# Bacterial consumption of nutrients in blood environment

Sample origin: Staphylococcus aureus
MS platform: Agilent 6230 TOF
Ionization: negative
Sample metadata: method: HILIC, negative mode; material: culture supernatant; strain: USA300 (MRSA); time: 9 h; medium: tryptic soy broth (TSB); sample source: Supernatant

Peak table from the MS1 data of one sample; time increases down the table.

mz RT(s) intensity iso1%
171.831 63 2.2e4 -
216.074 63 1.9e4 -
293.172 63 1.6e4 -
140.931 63 1.4e4 -
215.082 63 7.5e3 -
239.125 63 7.2e3 -
119.984 63 5.3e3 -
189.074 64 4.5e4 -
137.023 64 4.2e4 -
193.085 64 2.2e4 -
201.804 64 2.1e4 -
412.217 64 1.6e4 -
177.018 64 7.7e3 -
371.179 65 4.4e4 -
577.120 65 3.7e4 -
93.034 65 2.1e4 -
405.163 65 2.0e4 -
188.034 66 4.7e4 -
151.038 66 4.1e4 -
607.131 66 3.8e4 33
637.143 66 3.0e4 -
296.070 66 2.5e4 -
369.121 66 2.0e4 -
305.090 66 1.9e4 -
121.028 66 1.5e4 -
199.016 66 1.3e4 -
1056.932 66 9.1e3 -
378.025 66 7.7e3 -
163.038 66 7.5e3 -
288.105 67 4.7e4 -
204.061 67 4.2e4 -
306.096 67 3.4e4 -
186.075 67 3.3e4 -
252.051 67 3.0e4 -
226.025 67 2.7e4 -
223.014 67 1.9e4 -
401.146 67 1.7e4 -
100.004 67 1.2e4 -
407.143 67 9.7e3 -
190.017 68 3.7e4 -
464.164 68 2.6e4 -
428.196 68 2.5e4 -
210.992 68 2.3e4 -
338.089 68 1.6e4 -
195.000 68 1.5e4 -
309.106 68 1.4e4 -
525.152 68 1.1e4 -
137.968 68 9.7e3 -
410.124 68 9.7e3 -
386.130 68 9.2e3 -
460.177 68 8.9e3 -
438.149 68 8.4e3 -
456.180 69 3.4e4 -
213.008 69 2.1e4 -
582.193 69 1.8e4 -
161.008 69 1.7e4 -
301.113 69 1.7e4 -
532.204 69 1.4e4 -
414.176 69 1.3e4 -
552.193 69 1.3e4 -
546.203 69 1.3e4 -
457.165 69 1.2e4 -
619.229 69 1.1e4 -
506.160 69 1.0e4 -
454.141 69 1.0e4 -
502.201 69 9.3e3 -
488.186 69 9.1e3 -
461.161 69 8.8e3 -
519.178 69 8.7e3 -
105.016 70 4.5e4 -
239.983 70 4.3e4 -
185.003 70 4.2e4 -
180.981 70 3.8e4 -
523.126 70 3.8e4 -
101.023 70 3.7e4 -
452.101 70 3.5e4 -
1024.005 70 3.3e4 -
431.085 70 3.2e4 -
617.229 70 2.9e4 -
182.998 70 2.7e4 -
375.133 70 2.1e4 -
538.170 70 1.7e4 -
142.992 70 1.7e4 -
513.148 70 1.3e4 -
524.152 70 1.2e4 -
114.933 70 7.3e3 -
265.055 71 3.7e4 -
529.131 71 3.1e4 -
232.029 71 2.7e4 -
206.077 71 1.0e4 -
323.099 71 9.3e3 -
1038.002 71 8.9e3 -
224.068 72 3.7e4 -
158.080 72 3.2e4 -
345.963 73 3.4e4 -
172.096 73 2.8e4 -
130.997 73 1.8e4 -
361.123 73 1.5e4 -
547.173 73 1.4e4 -
57.035 73 1.1e4 -
630.141 74 4.6e4 -
855.255 74 2.6e4 38
545.208 74 1.3e4 -
1010.026 75 3.1e4 27
402.149 75 9.6e3 -
385.071 75 8.6e3 -
672.236 76 3.7e4 -
205.028 76 3.6e4 -
375.140 76 2.5e4 -
768.340 76 1.8e4 -
149.996 76 1.6e4 -
219.010 76 1.5e4 -
142.049 76 1.4e4 -
519.150 76 1.3e4 -
173.092 76 1.3e4 -
410.142 76 1.2e4 -
353.097 76 1.0e4 -
225.008 76 1.0e4 -
359.139 76 7.2e3 -
661.253 76 6.4e3 -
582.173 76 6.0e3 -
257.034 77 4.7e4 -
110.976 77 4.6e4 -
197.807 77 4.5e4 -
169.021 77 3.9e4 -
434.142 77 3.1e4 -
195.810 77 2.9e4 -
118.998 77 2.8e4 -
331.148 77 2.8e4 -
212.047 77 2.7e4 -
246.062 77 2.3e4 -
221.018 77 2.2e4 -
138.859 77 2.2e4 -
215.013 77 2.1e4 -
140.995 77 2.0e4 -
199.804 77 2.0e4 -
226.039 77 2.0e4 -
195.049 77 1.7e4 -
144.062 77 1.5e4 -
171.019 77 1.5e4 -
202.066 77 1.4e4 -
75.008 77 1.3e4 -
1053.871 77 1.3e4 -
178.837 77 1.2e4 -
860.311 77 1.2e4 -
214.015 77 1.1e4 -
631.148 77 1.1e4 -
250.086 77 1.1e4 -
678.278 77 1.0e4 -
287.094 77 9.7e3 -
122.975 77 6.9e3 -
674.196 77 6.5e3 -
813.259 77 6.4e3 -
1107.046 78 2.9e4 -
237.090 78 2.3e4 -
691.232 78 1.7e4 40
635.206 78 1.7e4 48
548.175 78 1.4e4 -
562.189 78 1.0e4 -
71.013 78 9.9e3 -
713.216 78 9.0e3 -
916.341 78 8.6e3 -
172.027 78 5.7e3 -
105.018 79 4.1e4 -
130.048 79 3.3e4 -
619.211 79 1.9e4 46
253.089 79 1.8e4 -
363.108 79 1.7e4 -
290.942 79 1.1e4 -
201.050 79 9.8e3 -
633.240 79 7.0e3 -
802.310 79 6.8e3 -
189.949 80 2.5e4 -
239.076 80 2.1e4 -
401.058 80 1.7e4 -
160.023 80 1.3e4 -
168.022 80 1.1e4 -
116.926 80 8.8e3 -
305.079 80 8.5e3 -
130.928 80 7.5e3 -
882.295 80 6.3e3 -
143.033 80 5.6e3 -
217.049 81 4.1e4 -
262.088 81 3.1e4 -
306.081 81 2.4e4 -
142.976 81 1.1e4 -
773.285 81 9.1e3 -
462.168 81 6.7e3 -
531.194 81 5.5e3 -
276.102 82 3.9e4 -
163.024 82 3.8e4 -
715.278 82 1.7e4 41
197.027 82 1.7e4 -
245.078 82 1.7e4 -
207.046 82 1.6e4 -
419.160 82 1.5e4 -
249.072 82 1.5e4 -
412.126 82 9.7e3 -
734.282 82 8.6e3 -
331.012 82 8.4e3 -
844.319 82 7.3e3 -
917.342 82 7.2e3 -
800.329 82 6.9e3 -
102.019 82 6.8e3 -
407.140 82 6.7e3 -
556.230 82 6.7e3 -
121.037 82 5.8e3 -
396.119 82 5.7e3 -
437.125 82 5.5e3 -
392.127 83 3.4e4 31
378.156 83 2.9e4 -
280.095 83 2.5e4 -
475.200 83 2.4e4 -
234.051 83 2.2e4 -
289.099 83 2.1e4 -
733.289 83 2.0e4 -
517.216 83 1.8e4 -
461.184 83 1.8e4 -
299.040 83 1.8e4 -
299.080 83 1.5e4 -
345.096 83 1.3e4 -
355.097 83 1.2e4 -
485.182 83 1.2e4 -
393.127 83 1.2e4 -
435.150 83 1.2e4 -
184.034 83 1.1e4 -
337.111 83 9.3e3 -
515.139 83 9.3e3 -
491.190 83 8.7e3 -
428.137 83 8.3e3 -
414.110 83 8.1e3 -
489.172 83 7.1e3 -
616.239 83 7.1e3 -
796.306 83 6.9e3 -
442.113 83 6.2e3 -
441.117 83 5.9e3 -
685.283 83 5.8e3 -
363.138 84 1.4e4 -
457.180 84 1.1e4 -
542.192 84 9.5e3 -
225.043 84 8.7e3 -
566.189 84 8.3e3 -
335.101 84 6.8e3 -
498.136 84 6.4e3 -
297.053 85 4.1e4 -
441.201 85 8.9e3 -
264.934 85 8.8e3 -
502.189 85 7.6e3 -
872.314 85 6.2e3 -
514.108 86 4.1e4 -
296.056 86 1.4e4 -
471.176 86 1.3e4 -
560.186 86 1.1e4 -
194.033 86 9.9e3 -
488.184 86 8.1e3 -
497.143 86 6.6e3 -
383.059 87 3.5e4 -
372.131 87 1.0e4 -
438.127 87 9.7e3 -
339.033 88 2.2e4 -
383.116 88 2.0e4 -
202.035 88 1.6e4 -
571.496 88 1.6e4 -
229.040 88 1.5e4 -
201.053 88 1.2e4 -
251.055 88 1.2e4 -
959.982 88 7.4e3 -
378.918 88 6.5e3 -
188.018 89 4.6e4 -
365.050 89 3.8e4 -
588.198 89 3.2e4 -
276.097 89 3.1e4 -
420.073 89 2.7e4 -
190.033 89 2.1e4 -
325.182 89 2.0e4 -
190.066 89 1.9e4 -
626.170 89 1.5e4 -
184.022 89 1.2e4 -
495.142 89 1.1e4 -
231.062 89 9.9e3 -
254.079 90 3.8e4 -
424.161 90 3.0e4 -
212.034 90 2.8e4 -
130.044 90 2.8e4 -
668.241 90 2.0e4 -
303.084 90 1.6e4 -
170.044 90 1.5e4 -
256.075 90 1.4e4 -
156.015 90 1.4e4 -
403.074 90 1.3e4 -
326.091 90 1.1e4 -
158.042 90 8.9e3 -
299.082 91 3.3e4 -
329.013 91 3.0e4 -
505.178 91 2.5e4 -
269.122 91 2.2e4 -
202.068 91 2.1e4 -
337.057 91 1.9e4 -
305.090 91 1.8e4 -
232.047 91 1.4e4 -
654.226 91 1.3e4 -
425.155 91 1.2e4 -
451.154 92 4.8e4 -
535.190 92 4.7e4 -
194.996 92 3.6e4 -
138.982 92 3.3e4 -
557.242 92 3.2e4 -
132.029 92 2.8e4 -
398.161 92 2.7e4 -
735.284 92 2.7e4 -
567.209 92 2.6e4 -
466.157 92 2.3e4 -
229.044 92 2.0e4 -
412.119 92 1.9e4 -
478.178 92 1.7e4 -
664.259 92 1.6e4 -
415.095 92 1.5e4 -
329.085 92 1.4e4 -
384.097 92 1.4e4 -
94.980 92 1.2e4 -
200.054 92 1.2e4 -
306.080 92 1.1e4 -
378.020 92 8.9e3 -
768.344 93 3.5e4 -
262.059 93 3.0e4 -
113.936 93 2.9e4 -
327.076 93 2.6e4 -
703.277 93 2.5e4 -
234.048 93 2.3e4 -
460.159 93 2.1e4 -
79.957 93 1.7e4 -
388.970 93 1.7e4 -
546.196 93 1.3e4 -
800.337 93 1.2e4 -
415.177 93 1.1e4 -
331.114 93 1.0e4 -
110.975 94 4.7e4 -
585.260 94 4.7e4 -
580.200 94 4.6e4 -
461.178 94 4.3e4 -
475.188 94 3.6e4 -
402.151 94 3.1e4 -
182.998 94 3.0e4 -
394.120 94 2.6e4 -
151.006 94 2.2e4 -
592.216 94 2.1e4 -
507.174 94 2.1e4 -
606.231 94 2.0e4 -
245.073 94 1.9e4 -
368.104 94 1.9e4 -
122.975 94 1.7e4 -
508.171 94 1.7e4 -
290.095 94 1.6e4 -
434.135 94 1.6e4 -
307.108 94 1.5e4 -
689.282 94 1.5e4 -
604.250 94 1.3e4 -
219.053 94 1.2e4 -
183.975 94 1.1e4 -
199.001 94 1.0e4 -
471.172 95 4.7e4 -
395.114 95 4.1e4 -
566.185 95 4.0e4 -
406.140 95 3.9e4 -
136.028 95 3.2e4 -
431.173 95 2.8e4 -
509.173 95 2.3e4 -
425.139 95 2.3e4 -
437.133 95 2.2e4 -
185.993 95 2.1e4 -
338.975 95 2.0e4 -
409.134 95 1.7e4 -
510.179 95 1.5e4 -
553.289 95 1.5e4 -
285.071 96 4.3e4 -
184.018 96 3.3e4 -
465.160 96 3.2e4 -
637.222 96 2.2e4 -
414.103 96 1.4e4 -
486.106 97 2.7e4 -
450.152 97 2.4e4 -
455.032 97 1.9e4 -
196.034 97 1.9e4 -
433.183 97 1.8e4 -
288.978 97 1.7e4 -
482.147 97 1.4e4 -
682.233 97 1.1e4 -
565.181 97 1.1e4 -
158.044 97 8.6e3 -
428.099 98 4.0e4 -
571.134 98 3.5e4 -
449.136 98 2.7e4 -
551.153 98 2.4e4 -
195.992 98 2.0e4 -
361.040 98 1.9e4 -
435.045 98 1.5e4 -
449.055 98 1.2e4 -
140.931 98 1.1e4 -
450.053 98 1.1e4 -
245.022 98 1.0e4 -
